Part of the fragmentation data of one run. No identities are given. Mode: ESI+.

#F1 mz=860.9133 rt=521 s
mass/charge|RelativeIntensity
373.899|64
422.980|58
433.971|135
435.020|58
452.960|111
534.064|70
548.123|246
551.126|120
551.989|55
565.164|352
566.100|243
572.290|67
592.967|102
611.021|118
612.009|87
617.803|64
682.329|58
701.383|65
747.285|55
749.207|55
799.372|56
808.306|55
812.998|69
816.148|64
820.335|76
820.712|98
825.418|270
826.359|359
841.002|223
842.390|999
842.589|218
843.409|733
843.651|61
844.077|61
844.396|316
844.574|124

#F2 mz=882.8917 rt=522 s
mass/charge|RelativeIntensity
423.038|118
451.959|93
469.078|123
470.055|130
548.105|109
560.096|95
563.266|150
588.962|95
607.285|135
721.205|107
723.388|126
724.463|95
725.168|201
733.710|136
769.373|999
770.350|330
771.348|213
790.116|165
801.515|263
802.024|108
820.292|175
821.104|142
838.501|809
839.401|271
846.491|159
849.053|185
851.050|223
852.374|164
863.264|235
863.701|116
864.088|126
864.439|622
865.097|163
865.398|313
866.472|273
873.241|96

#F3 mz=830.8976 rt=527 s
mass/charge|RelativeIntensity
414.745|418
433.962|276
463.022|216
497.053|228
507.960|278
534.053|236
552.161|771
552.803|201
560.053|227
564.744|393
565.188|999
566.267|341
585.272|218
588.086|376
670.242|206
686.401|279
700.304|240
713.269|206
717.044|392
733.085|324
740.241|350
751.303|212
768.928|216
770.442|374
783.991|257
786.149|232
792.303|261
801.315|329
803.178|397
811.370|245
812.324|223
813.046|719
813.430|462
813.929|492
814.298|372
815.335|247

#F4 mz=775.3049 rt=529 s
mass/charge|RelativeIntensity
318.045|56
463.132|119
480.090|92
593.087|66
641.184|61
658.976|114
684.917|168
685.939|121
686.995|103
693.482|74
694.019|91
697.175|84
699.013|125
715.110|122
717.031|391
718.947|60
721.429|65
725.027|617
726.030|402
726.963|286
727.929|159
728.175|57
728.955|67
737.741|56
742.091|270
742.350|96
743.065|915
744.052|391
745.019|143
747.025|60
757.046|999
758.006|242
758.458|108
759.088|141
759.966|107
761.088|88

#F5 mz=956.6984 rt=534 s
mass/charge|RelativeIntensity
640.063|38
641.020|48
778.158|131
779.149|55
790.147|60
791.072|31
860.190|23
864.226|23
874.206|39
875.187|31
875.575|21
892.182|346
893.189|260
896.257|74
897.285|47
906.226|414
907.170|264
908.168|26
923.239|23
924.212|999
925.148|497
926.211|36
938.184|65
939.188|61

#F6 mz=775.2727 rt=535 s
mass/charge|RelativeIntensity
254.896|170
301.115|185
436.062|206
463.079|179
479.991|272
519.211|166
521.084|170
563.991|205
564.803|353
579.116|225
584.211|172
603.678|176
629.849|296
645.206|441
665.335|205
669.962|176
677.304|277
694.022|383
695.334|407
695.775|182
698.210|252
709.304|242
710.215|226
719.022|187
725.023|438
725.845|308
734.178|235
737.648|196
742.084|999
742.174|256
742.996|771
743.327|481
745.103|268
755.513|245
756.954|603
757.172|275

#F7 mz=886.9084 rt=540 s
mass/charge|RelativeIntensity
404.998|49
406.005|90
422.983|25
433.992|113
434.975|42
530.119|26
547.112|53
548.145|286
549.145|85
565.176|485
566.144|158
567.125|42
574.316|22
755.391|96
756.390|78
773.395|187
774.435|91
780.382|55
781.381|37
798.312|28
850.564|38
851.460|129
852.400|57
868.547|999
869.467|803
870.411|225
871.482|31
882.420|21

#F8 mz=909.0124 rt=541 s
mass/charge|RelativeIntensity
445.009|33
474.032|43
587.169|66
588.234|64
589.267|31
615.249|33
629.093|28
632.399|119
633.285|69
731.388|27
734.325|30
749.415|201
750.443|48
751.352|141
752.278|38
777.392|86
778.421|60
795.420|999
796.425|486
797.309|66
797.557|73
798.406|30
827.483|67
828.519|46
829.460|68
830.520|57
846.469|66
847.422|59
864.421|406
865.466|259
866.511|64
880.489|39
888.221|28
890.468|568
891.423|245
892.451|53

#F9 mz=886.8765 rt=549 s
mass/charge|RelativeIntensity
386.053|48
392.994|48
404.969|135
406.148|46
418.897|48
432.928|45
433.972|295
434.860|46
463.911|100
494.027|82
495.079|59
528.210|62
529.946|54
548.100|163
565.158|771
566.134|203
592.198|75
605.038|109
606.005|54
607.014|72
755.396|421
756.309|319
773.280|212
774.192|76
780.393|47
824.312|62
833.397|52
850.583|147
851.350|184
852.055|43
852.540|129
853.097|90
868.482|999
869.494|737
870.464|207
871.231|49

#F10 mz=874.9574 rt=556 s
mass/charge|RelativeIntensity
271.021|25
391.942|27
395.073|22
405.984|26
433.987|109
435.005|34
533.058|30
534.091|189
535.148|45
548.099|63
549.165|38
551.134|384
552.177|115
553.127|36
565.163|127
566.111|28
697.347|24
715.479|30
716.341|23
757.364|36
758.305|40
761.353|53
768.385|68
769.427|58
775.371|69
776.420|53
786.348|38
838.461|32
839.433|195
840.409|89
841.494|25
856.510|999
857.439|955
858.071|25
858.476|288
859.519|24

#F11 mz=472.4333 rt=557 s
mass/charge|RelativeIntensity
273.987|25
316.008|112
316.994|23
342.023|20
454.118|999
455.049|298
456.108|21

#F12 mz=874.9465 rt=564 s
mass/charge|RelativeIntensity
270.975|38
406.019|60
434.006|149
435.007|48
534.115|83
535.112|25
547.169|30
548.109|168
549.070|49
551.166|185
552.154|72
562.314|26
565.162|235
566.158|103
567.201|25
578.974|41
715.384|46
743.417|39
744.413|40
757.410|41
758.403|33
761.392|152
762.415|64
768.414|75
769.237|27
775.436|38
776.428|24
786.353|28
813.444|26
838.561|50
839.339|138
839.526|71
840.454|78
856.564|999
857.440|943
858.418|314

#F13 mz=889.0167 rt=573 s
mass/charge|RelativeIntensity
404.991|32
405.998|58
423.001|23
433.969|116
434.998|44
458.909|22
477.014|24
547.239|48
548.132|234
549.139|64
565.174|555
566.157|230
567.119|22
576.269|32
729.439|32
740.403|37
757.443|53
759.369|26
775.450|164
776.435|95
782.448|66
783.429|30
800.358|39
852.405|25
853.449|231
854.473|94
870.546|999
871.472|850
872.449|243

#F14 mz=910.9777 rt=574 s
mass/charge|RelativeIntensity
587.142|51
588.266|65
589.292|29
590.344|28
616.368|50
617.297|36
634.303|140
635.388|61
735.354|32
751.401|120
752.466|62
753.434|194
754.328|76
755.443|20
779.428|119
780.367|80
781.328|25
797.433|999
798.422|518
799.385|124
848.513|101
849.434|45
866.496|510
867.458|219
868.463|61
874.562|26
875.591|23
882.496|27
892.524|452
893.507|332
894.458|103

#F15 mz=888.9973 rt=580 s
mass/charge|RelativeIntensity
405.047|25
405.961|55
422.999|29
434.004|120
434.926|31
477.053|32
547.160|34
548.136|242
549.095|79
565.176|579
566.124|170
567.156|24
739.456|39
757.423|65
758.157|26
758.432|29
759.277|21
775.424|158
776.469|61
782.397|85
800.352|28
852.564|37
853.501|140
854.539|82
870.544|999
871.469|943
872.411|257

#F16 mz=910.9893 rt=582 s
mass/charge|RelativeIntensity
473.978|25
587.210|52
588.282|76
589.271|38
616.286|47
617.349|35
634.303|124
635.361|56
751.439|130
752.428|48
753.357|133
754.368|55
779.421|87
780.480|49
781.400|23
797.444|999
798.435|402
799.431|114
800.481|25
848.508|72
849.475|48
866.484|383
867.471|227
868.466|66
874.458|29
892.512|343
893.455|224
894.495|56

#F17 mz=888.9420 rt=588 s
mass/charge|RelativeIntensity
271.003|22
395.127|23
405.048|30
405.998|56
433.997|115
435.018|63
477.059|40
530.093|25
547.194|47
548.146|276
549.119|96
565.146|598
566.167|358
567.251|48
740.399|20
757.372|46
758.297|54
775.433|198
776.441|128
777.510|39
782.307|56
782.463|28
783.420|24
800.435|39
852.481|36
853.481|151
854.499|83
855.388|39
860.566|26
870.547|925
871.463|999
872.404|244
872.537|32

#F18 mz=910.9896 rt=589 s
mass/charge|RelativeIntensity
460.191|48
506.171|49
545.244|53
573.320|44
587.223|70
588.219|46
589.278|300
590.306|81
616.274|51
617.296|254
618.266|55
634.324|103
635.331|156
636.248|60
751.432|109
752.449|81
753.351|112
754.387|214
755.376|62
779.402|99
780.411|116
781.374|84
797.473|944
798.399|999
799.391|323
829.550|105
848.509|56
866.526|433
867.458|370
868.467|146
875.486|37
883.547|94
884.456|39
892.547|289
893.484|481
894.477|145

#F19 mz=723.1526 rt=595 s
mass/charge|RelativeIntensity
251.087|35
255.040|38
262.993|47
269.040|48
280.980|57
291.051|157
295.141|44
298.975|37
335.076|92
353.007|41
363.077|36
365.029|53
384.962|53
393.056|42
403.045|65
415.047|56
421.087|64
433.098|295
434.023|43
435.067|89
451.071|366
451.754|41
452.088|38
494.131|91
617.193|45
620.211|35
621.312|195
622.345|47
661.308|57
691.282|77
692.401|153
693.355|81
703.409|93
704.440|62
705.352|999
706.359|345

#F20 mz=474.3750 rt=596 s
mass/charge|RelativeIntensity
231.957|20
257.977|36
275.946|24
299.965|28
438.100|588
439.093|163
456.114|999
457.082|311

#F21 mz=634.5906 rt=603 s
mass/charge|RelativeIntensity
196.023|22
208.012|20
218.013|85
308.003|350
308.946|48
326.012|68
336.005|833
337.007|145
354.018|81
354.991|22
407.033|27
421.020|361
422.029|55
438.905|27
449.038|207
449.973|37
507.074|38
521.130|999
522.158|259
523.089|44
535.133|31
549.207|532
550.144|128
551.176|33
617.232|65

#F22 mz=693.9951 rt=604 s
mass/charge|RelativeIntensity
196.056|33
612.244|999
613.243|305
634.229|109
635.270|31
674.334|165
675.397|42

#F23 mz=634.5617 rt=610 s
mass/charge|RelativeIntensity
193.991|42
195.975|70
216.990|51
218.018|178
231.803|49
235.972|43
267.002|45
276.991|73
293.911|54
299.039|59
307.931|284
322.045|47
326.111|63
335.961|575
336.928|228
351.022|67
354.034|50
420.986|362
421.991|236
434.922|65
449.093|378
450.022|85
465.941|113
507.058|254
521.109|999
522.081|101
549.187|455
550.104|99
551.904|60
552.256|50
573.090|66
600.366|45
603.992|52
616.533|39
617.300|150
618.382|78

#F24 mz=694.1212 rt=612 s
mass/charge|RelativeIntensity
368.024|61
403.100|71
404.129|67
405.160|138
421.108|110
421.943|44
423.063|214
493.046|48
507.143|49
509.023|43
565.175|277
566.220|81
577.202|40
579.120|65
592.277|270
593.262|65
612.293|542
613.231|117
620.256|364
621.302|102
630.311|52
631.139|40
634.269|768
635.293|293
636.285|51
648.255|234
649.303|124
659.374|39
664.220|38
674.319|999
675.255|301
675.412|49
676.221|79
676.460|56
677.261|54
692.321|224

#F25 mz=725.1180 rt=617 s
mass/charge|RelativeIntensity
277.118|37
310.958|29
365.085|49
379.010|29
393.030|30
405.081|225
417.107|65
423.130|397
433.131|48
435.095|999
436.087|62
451.091|21
453.121|382
454.093|44
596.294|48
676.783|32
677.319|200
695.370|743
696.327|84
705.333|89
705.763|25
706.425|71
706.894|40
707.179|85
707.431|72

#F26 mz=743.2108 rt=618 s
mass/charge|RelativeIntensity
228.004|29
251.047|24
377.110|24
405.137|86
406.078|26
417.097|43
423.174|76
435.105|573
436.126|90
451.124|71
453.140|306
453.893|23
454.177|59
469.060|23
471.181|32
676.748|22
677.413|65
680.277|25
694.337|32
694.715|69
695.354|999
696.074|110
696.321|87
698.389|55
707.400|166
708.411|25
711.325|30
723.024|24
723.912|26
724.425|34
724.907|30
725.449|259
726.394|34

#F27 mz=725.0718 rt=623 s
mass/charge|RelativeIntensity
251.103|39
253.063|53
265.133|44
269.033|82
270.988|85
295.066|51
377.109|61
379.113|39
389.156|68
399.131|151
405.150|104
407.167|56
415.123|54
417.124|320
418.090|130
419.152|64
423.117|141
433.151|103
434.080|39
435.085|999
436.050|276
437.026|42
451.098|80
453.111|564
454.118|141
677.409|53
687.201|71
687.490|86
694.922|51
695.416|233
704.356|46
704.759|49
705.368|406
706.375|172
720.359|110
723.365|59

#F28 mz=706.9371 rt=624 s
mass/charge|RelativeIntensity
210.055|26
214.053|30
335.973|26
350.026|32
352.024|28
365.986|23
368.052|24
370.001|28
399.076|28
417.105|43
433.135|82
434.157|23
434.996|30
479.128|31
579.198|172
580.170|34
593.203|52
626.271|999
627.206|57
634.216|40
648.298|191
649.252|47
662.282|38
687.484|42
688.323|206
689.308|82

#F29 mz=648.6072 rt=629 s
mass/charge|RelativeIntensity
190.026|26
210.065|26
217.999|87
219.052|31
225.958|26
231.952|36
232.138|23
250.030|42
307.982|464
308.975|131
321.996|50
326.011|79
335.988|709
336.999|133
350.026|642
351.004|140
354.040|70
368.007|91
421.026|279
422.051|40
435.051|365
436.015|82
449.070|40
453.010|28
463.078|267
464.048|91
521.126|838
522.110|187
523.157|31
535.171|999
536.169|225
537.113|64
549.225|24
563.181|956
564.197|224
565.280|29

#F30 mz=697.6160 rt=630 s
mass/charge|RelativeIntensity
206.982|21
277.079|37
297.104|25
349.104|22
377.070|29
393.039|32
399.162|44
405.104|142
406.115|33
407.087|28
417.092|196
418.111|61
423.093|68
424.180|25
435.096|999
436.089|314
451.198|25
453.111|741
453.761|23
454.116|176
455.143|26
471.103|29
643.307|30
648.029|20
649.367|28
661.369|76
662.513|25
667.088|74
667.426|103
668.208|23
677.511|29
678.277|27
678.596|50
679.446|229
679.959|24
680.319|145

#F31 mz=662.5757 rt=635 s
mass/charge|RelativeIntensity
196.041|20
218.012|108
219.023|35
236.056|39
250.012|25
264.004|29
322.023|126
336.033|833
337.012|138
350.036|114
351.051|29
353.983|95
417.108|44
435.036|87
449.063|473
450.076|87
463.073|119
464.044|38
467.085|21
477.078|179
478.107|38
535.145|159
536.154|41
549.192|999
550.183|249
551.155|33
562.206|21
563.179|167
564.242|44
577.202|24
590.201|35
634.307|26
643.336|26

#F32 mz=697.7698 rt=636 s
mass/charge|RelativeIntensity
210.120|27
228.100|33
265.087|27
277.055|40
278.108|26
297.029|23
331.203|21
341.100|27
377.140|36
387.145|43
399.132|39
405.144|128
406.132|39
407.182|22
417.095|139
418.073|33
423.098|127
434.488|22
435.128|999
436.115|282
453.118|685
454.118|192
455.096|56
471.136|31
571.202|153
626.271|56
640.204|25
661.077|26
661.396|43
662.432|41
667.325|157
668.389|27
678.356|30
678.998|114
679.431|182
680.339|318

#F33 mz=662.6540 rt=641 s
mass/charge|RelativeIntensity
217.996|106
232.044|21
236.007|32
307.999|36
322.053|30
336.008|885
336.990|171
338.001|22
350.010|112
351.059|22
354.015|97
435.089|75
449.092|339
450.045|84
467.096|32
477.099|53
535.141|170
536.155|54
549.176|999
550.144|248
563.131|21
577.212|71
643.385|22

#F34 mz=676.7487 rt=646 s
mass/charge|RelativeIntensity
209.991|27
217.990|118
232.015|135
236.042|44
249.972|33
321.963|22
336.026|796
337.017|108
350.024|474
351.031|68
352.043|25
353.985|116
368.082|48
449.068|139
450.034|56
463.066|351
464.060|79
477.053|54
478.333|24
481.130|30
491.131|51
549.201|660
550.172|173
551.127|22
563.212|999
564.202|269
565.136|36
632.442|31

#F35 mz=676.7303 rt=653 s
mass/charge|RelativeIntensity
196.045|21
210.052|25
218.013|94
231.999|106
235.988|34
321.935|28
336.010|685
337.045|169
338.072|21
350.017|420
351.008|65
353.991|67
368.028|41
449.055|226
450.057|38
463.072|291
464.116|74
467.023|22
477.081|59
491.037|26
549.179|578
550.182|138
551.196|42
563.235|999
564.188|182
565.189|55
668.369|272
669.338|111

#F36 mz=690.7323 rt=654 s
mass/charge|RelativeIntensity
217.966|40
232.024|104
233.033|25
250.048|57
336.018|428
337.010|84
350.020|815
351.052|143
352.073|27
354.005|58
368.023|69
369.016|25
463.101|359
464.139|100
477.162|146
478.099|50
481.113|38
491.126|156
563.200|999
564.165|232
565.224|36
577.210|554
578.226|139
579.260|21

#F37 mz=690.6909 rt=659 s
mass/charge|RelativeIntensity
210.047|22
218.042|59
232.020|143
250.029|39
336.011|444
337.062|57
338.081|20
349.990|828
351.045|200
351.962|25
354.012|25
368.019|100
463.040|271
464.134|66
477.114|126
478.044|33
481.156|39
491.121|23
563.196|999
564.213|246
565.218|43
577.229|518
578.219|100

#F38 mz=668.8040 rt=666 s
mass/charge|RelativeIntensity
185.992|28
196.055|206
200.051|37
210.029|999
211.004|121
214.032|194
214.966|30
228.014|403
229.045|57
282.017|23
314.048|28
328.076|33
441.071|227
442.133|35
455.106|90
456.147|22
458.692|39
541.223|368
542.206|113
542.993|20
555.195|99
556.255|47
640.309|146
641.343|30

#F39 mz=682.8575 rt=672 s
mass/charge|RelativeIntensity
200.039|67
210.046|999
211.042|140
228.018|337
229.018|40
230.004|20
328.030|52
455.103|230
456.080|34
472.816|40
473.076|34
555.181|323
556.223|149
654.256|60
654.419|25

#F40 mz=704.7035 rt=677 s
mass/charge|RelativeIntensity
210.070|27
231.989|115
233.018|31
250.039|51
350.007|999
351.016|173
351.957|29
368.020|123
368.996|21
477.108|204
478.180|61
495.158|36
577.225|984
578.194|227

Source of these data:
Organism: Fungi
Mass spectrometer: amaZon X
Preparation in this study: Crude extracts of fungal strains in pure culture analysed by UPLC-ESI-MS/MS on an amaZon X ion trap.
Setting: root endosphere isolate
Material: crude extract of pure fungal culture
Method: UPLC-ESI-MS/MS, amaZon X
Study: Metabolomics-based chemotaxonomy of root endophytic fungi - UPLC-ESI-MS/MS dataset
